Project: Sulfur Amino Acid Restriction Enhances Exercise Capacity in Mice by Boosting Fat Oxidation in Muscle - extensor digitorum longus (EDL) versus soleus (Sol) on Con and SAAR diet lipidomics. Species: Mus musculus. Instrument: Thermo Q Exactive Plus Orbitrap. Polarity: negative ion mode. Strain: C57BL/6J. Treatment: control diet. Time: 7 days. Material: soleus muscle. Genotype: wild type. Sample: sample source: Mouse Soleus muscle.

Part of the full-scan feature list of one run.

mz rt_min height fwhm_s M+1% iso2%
381.337 10.87 4.5e5 45 - -
254.845 10.87 4.2e5 12 - -
501.242 10.87 4.0e5 14 - -
432.114 10.87 3.8e5 7 - -
321.242 10.87 3.8e5 7 - -
411.348 10.87 3.7e5 10 - -
485.312 10.87 3.7e5 7 - -
484.213 10.87 3.6e5 12 - -
671.416 10.87 3.3e5 8 - -
565.484 10.87 3.2e5 6 - -
928.512 10.87 3.0e5 12 - -
678.981 10.87 3.0e5 26 - -
516.312 10.87 2.9e5 11 - -
391.322 10.87 2.8e5 7 - -
439.379 10.87 2.8e5 14 - -
285.207 10.87 2.6e5 14 - -
399.312 10.87 2.6e5 11 - -
369.337 10.87 1.8e5 18 - -
681.531 10.87 1.6e5 11 - -
495.405 10.87 1.4e5 31 - -
221.889 10.89 1.2e6 11 - -
388.285 10.89 1.1e6 7 31 -
433.113 10.89 1.0e6 10 - -
355.158 10.89 9.1e5 10 - -
427.114 10.89 7.3e5 10 - -
440.155 10.89 7.1e5 8 - -
811.677 10.89 6.5e5 7 41 -
309.174 10.89 6.2e5 10 - -
431.112 10.89 5.9e5 11 - -
255.625 10.89 5.9e5 8 - -
409.311 10.89 5.2e5 10 - -
414.079 10.89 4.8e5 11 - -
930.528 10.89 4.8e5 8 60 -
481.426 10.89 4.0e5 14 40 -
279.163 10.89 4.0e5 7 - -
361.237 10.89 3.8e5 7 - -
353.200 10.89 3.7e5 7 - -
710.266 10.89 3.5e5 14 - -
997.765 10.89 3.0e5 10 - -
894.684 10.89 3.0e5 8 - -
